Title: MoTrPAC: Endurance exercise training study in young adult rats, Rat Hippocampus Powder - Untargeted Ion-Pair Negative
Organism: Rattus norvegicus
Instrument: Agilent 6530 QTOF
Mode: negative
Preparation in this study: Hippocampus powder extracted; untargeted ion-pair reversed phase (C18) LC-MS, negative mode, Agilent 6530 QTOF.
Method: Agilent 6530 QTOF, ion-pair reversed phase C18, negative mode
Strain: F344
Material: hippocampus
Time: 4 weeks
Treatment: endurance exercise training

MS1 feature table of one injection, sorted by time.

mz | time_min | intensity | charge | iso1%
294.984 | 12.57 | 1.1e3 | - | -
649.033 | 12.60 | 1.1e3 | - | -
512.269 | 12.65 | 1.7e3 | 1 | 34
484.374 | 12.67 | 1.1e3 | - | -
463.008 | 12.72 | 1.2e3 | - | -
647.036 | 12.73 | 1.1e3 | - | -
597.031 | 12.80 | 1.2e3 | - | -
679.030 | 12.83 | 1.2e3 | - | -
551.037 | 12.85 | 1.4e3 | - | -
673.036 | 12.85 | 1.2e3 | - | -
1153.208 | 12.85 | 1.1e3 | - | -
339.301 | 12.85 | 1.1e3 | - | -
649.033 | 12.87 | 1.2e3 | - | -
747.038 | 12.87 | 1.2e3 | - | -
545.025 | 12.87 | 1.1e3 | - | -
425.338 | 12.88 | 1.4e3 | - | -
723.035 | 12.88 | 1.3e3 | - | -
795.024 | 12.88 | 1.2e3 | - | -
773.031 | 12.90 | 1.2e3 | - | -
401.338 | 12.92 | 1.2e3 | - | -
225.926 | 12.93 | 1.2e3 | - | -
709.030 | 12.93 | 1.2e3 | - | -
693.033 | 12.95 | 1.2e3 | - | -
835.050 | 12.95 | 1.1e3 | - | -
663.039 | 12.95 | 1.1e3 | - | -
707.034 | 12.97 | 1.3e3 | - | -
511.027 | 12.97 | 1.2e3 | - | -
558.328 | 12.98 | 2.2e3 | 1 | 56
685.050 | 12.98 | 1.3e3 | - | -
809.049 | 12.98 | 1.1e3 | - | -
428.276 | 13.00 | 1.5e3 | - | -
655.042 | 13.00 | 1.3e3 | - | -
673.046 | 13.00 | 1.2e3 | - | -
585.023 | 13.02 | 1.4e3 | - | -
745.042 | 13.02 | 1.2e3 | - | -
555.353 | 13.02 | 1.2e3 | - | -
505.012 | 13.02 | 1.1e3 | - | -
751.035 | 13.03 | 1.5e3 | - | -
739.051 | 13.03 | 1.3e3 | - | -
569.025 | 13.03 | 1.3e3 | - | -
609.037 | 13.05 | 1.7e3 | - | -
629.025 | 13.05 | 1.3e3 | - | -
727.035 | 13.05 | 1.2e3 | - | -
209.086 | 13.07 | 1.5e3 | - | -
879.038 | 13.07 | 1.1e3 | - | -
747.034 | 13.08 | 1.5e3 | - | -
703.040 | 13.08 | 1.5e3 | - | -
883.040 | 13.08 | 1.2e3 | - | -
873.041 | 13.08 | 1.1e3 | - | -
672.032 | 13.08 | 1.1e3 | - | -
551.029 | 13.10 | 2.2e3 | - | -
753.033 | 13.10 | 1.7e3 | - | -
777.030 | 13.10 | 1.6e3 | - | -
401.338 | 13.10 | 1.5e3 | - | -
565.023 | 13.10 | 1.3e3 | - | -
567.033 | 13.10 | 1.2e3 | - | -
813.053 | 13.10 | 1.2e3 | - | -
923.052 | 13.10 | 1.2e3 | - | -
581.028 | 13.10 | 1.2e3 | - | -
955.972 | 13.12 | 4.4e3 | - | -
693.047 | 13.12 | 1.7e3 | 1 | 42
579.030 | 13.12 | 1.4e3 | - | -
161.914 | 13.12 | 1.3e3 | - | -
717.027 | 13.12 | 1.2e3 | - | -
635.036 | 13.13 | 1.8e3 | - | -
659.031 | 13.13 | 1.5e3 | - | -
563.028 | 13.13 | 1.4e3 | - | -
1062.017 | 13.13 | 1.2e3 | - | -
684.043 | 13.13 | 1.1e3 | - | -
801.032 | 13.15 | 1.4e3 | - | -
799.036 | 13.15 | 1.4e3 | - | -
841.037 | 13.15 | 1.4e3 | - | -
519.028 | 13.15 | 1.3e3 | - | -
356.172 | 13.17 | 5.0e3 | 1 | 19
691.036 | 13.17 | 1.9e3 | - | -
593.030 | 13.17 | 1.7e3 | - | -
763.036 | 13.17 | 1.6e3 | - | -
629.040 | 13.17 | 1.5e3 | - | -
460.157 | 13.17 | 1.5e3 | - | -
835.033 | 13.17 | 1.4e3 | - | -
621.042 | 13.17 | 1.4e3 | - | -
573.037 | 13.17 | 1.3e3 | - | -
602.024 | 13.17 | 1.3e3 | - | -
617.039 | 13.17 | 1.2e3 | - | -
293.176 | 13.18 | 4.1e3 | 1 | 26
378.154 | 13.18 | 3.9e3 | - | -
375.179 | 13.18 | 3.3e3 | - | -
637.028 | 13.18 | 1.7e3 | - | -
733.036 | 13.18 | 1.7e3 | - | -
595.030 | 13.18 | 1.7e3 | - | -
825.038 | 13.18 | 1.4e3 | - | -
554.010 | 13.18 | 1.2e3 | - | -
531.030 | 13.18 | 1.2e3 | - | -
725.032 | 13.20 | 2.1e3 | - | -
861.041 | 13.20 | 1.4e3 | - | -
915.041 | 13.20 | 1.3e3 | - | -
555.027 | 13.20 | 1.3e3 | - | -
571.027 | 13.20 | 1.2e3 | - | -
706.041 | 13.20 | 1.2e3 | - | -
675.029 | 13.22 | 2.4e3 | 1 | 56
